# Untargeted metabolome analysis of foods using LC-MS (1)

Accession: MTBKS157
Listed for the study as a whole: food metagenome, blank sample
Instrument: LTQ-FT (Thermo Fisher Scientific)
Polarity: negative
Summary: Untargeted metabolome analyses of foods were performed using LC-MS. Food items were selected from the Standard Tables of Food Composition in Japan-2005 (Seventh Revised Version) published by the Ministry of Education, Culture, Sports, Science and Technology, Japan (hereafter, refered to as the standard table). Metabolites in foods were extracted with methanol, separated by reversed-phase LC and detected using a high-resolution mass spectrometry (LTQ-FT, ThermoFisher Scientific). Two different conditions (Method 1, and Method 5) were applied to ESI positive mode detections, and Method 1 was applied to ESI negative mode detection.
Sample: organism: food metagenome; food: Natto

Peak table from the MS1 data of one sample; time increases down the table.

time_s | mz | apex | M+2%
2420 | 673.226 | 9.1e4 | -
2420 | 601.336 | 9.0e4 | -
2422 | 607.274 | 1.5e5 | -
2422 | 785.443 | 9.3e4 | -
2422 | 789.218 | 8.0e4 | -
2423 | 960.437 | 9.7e4 | -
2423 | 886.412 | 6.9e4 | -
2425 | 518.263 | 1.5e5 | -
2425 | 314.209 | 1.5e5 | -
2425 | 929.459 | 1.1e5 | -
2425 | 299.198 | 1.1e5 | -
2425 | 690.567 | 1.0e5 | -
2425 | 709.262 | 7.6e4 | -
2425 | 1000.392 | 6.0e4 | -
2425 | 394.615 | 5.8e4 | -
2426 | 592.372 | 1.7e5 | -
2426 | 577.361 | 1.4e5 | -
2426 | 1349.607 | 1.1e5 | -
2426 | 705.347 | 1.0e5 | -
2426 | 690.578 | 9.5e4 | -
2426 | 774.390 | 7.3e4 | -
2428 | 634.309 | 8.9e4 | -
2428 | 880.379 | 6.8e4 | -
2428 | 639.373 | 6.3e4 | -
2428 | 654.383 | 5.7e4 | -
2428 | 572.258 | 5.7e4 | -
2429 | 690.545 | 1.1e5 | -
2431 | 613.824 | 1.0e5 | -
2431 | 403.161 | 9.2e4 | -
2431 | 552.442 | 6.9e4 | -
2431 | 424.957 | 5.8e4 | -
2432 | 708.321 | 2.4e5 | -
2432 | 519.283 | 1.7e5 | -
2432 | 618.315 | 6.0e4 | -
2434 | 707.356 | 1.6e5 | -
2434 | 563.248 | 1.2e5 | -
2434 | 967.432 | 9.6e4 | -
2434 | 372.214 | 8.6e4 | -
2434 | 693.167 | 7.8e4 | -
2435 | 808.338 | 2.9e5 | -
2435 | 708.373 | 2.2e5 | -
2435 | 471.283 | 1.6e5 | -
2435 | 855.355 | 7.5e4 | -
2437 | 241.120 | 2.1e5 | -
2437 | 672.337 | 1.4e5 | -
2437 | 690.556 | 1.0e5 | -
2437 | 856.495 | 8.1e4 | -
2437 | 789.204 | 7.7e4 | -
2437 | 552.447 | 6.5e4 | -
2437 | 424.966 | 6.2e4 | -
2437 | 394.606 | 5.7e4 | -
2437 | 1079.519 | 5.7e4 | -
2437 | 1381.073 | 5.6e4 | -
2438 | 558.279 | 1.5e5 | -
2438 | 966.435 | 6.7e4 | -
2440 | 765.395 | 8.1e4 | -
2440 | 784.317 | 7.9e4 | -
2440 | 576.305 | 7.0e4 | -
2440 | 1171.619 | 6.1e4 | -
2441 | 334.177 | 2.0e5 | -
2441 | 928.465 | 1.9e5 | 11
2441 | 669.420 | 1.7e5 | -
2441 | 597.326 | 8.9e4 | -
2441 | 612.341 | 6.7e4 | -
2443 | 1220.535 | 1.6e5 | 24
2444 | 397.246 | 2.0e5 | -
2444 | 723.318 | 6.0e4 | -
2446 | 705.456 | 2.2e5 | -
2446 | 655.367 | 2.0e5 | -
2446 | 762.477 | 1.0e5 | -
2446 | 690.567 | 9.5e4 | -
2446 | 855.594 | 9.0e4 | -
2446 | 560.273 | 7.6e4 | -
2447 | 570.351 | 2.7e5 | -
2447 | 661.287 | 2.3e5 | -
2447 | 694.306 | 2.2e5 | -
2447 | 669.290 | 1.1e5 | -
2447 | 789.235 | 6.6e4 | -
2449 | 513.236 | 1.5e5 | -
2449 | 1032.466 | 1.0e5 | -
2449 | 1373.748 | 7.3e4 | -
2449 | 877.396 | 6.7e4 | -
2449 | 552.465 | 6.1e4 | -
2450 | 809.341 | 1.1e5 | -
2450 | 344.183 | 9.5e4 | -
2450 | 732.431 | 7.7e4 | -
2450 | 1062.493 | 7.5e4 | -
2452 | 861.422 | 3.0e5 | 10
2452 | 586.346 | 2.7e5 | -
2452 | 307.140 | 1.2e5 | -
2452 | 883.443 | 8.1e4 | -
2454 | 1351.593 | 2.3e5 | -
2454 | 739.210 | 9.0e4 | -
2454 | 378.204 | 8.8e4 | -
2454 | 613.853 | 7.9e4 | -
2454 | 611.341 | 6.1e4 | -
2455 | 693.267 | 2.5e5 | -
2455 | 372.178 | 7.5e4 | -
2455 | 429.272 | 7.3e4 | -
2458 | 1011.243 | 1.8e5 | 15
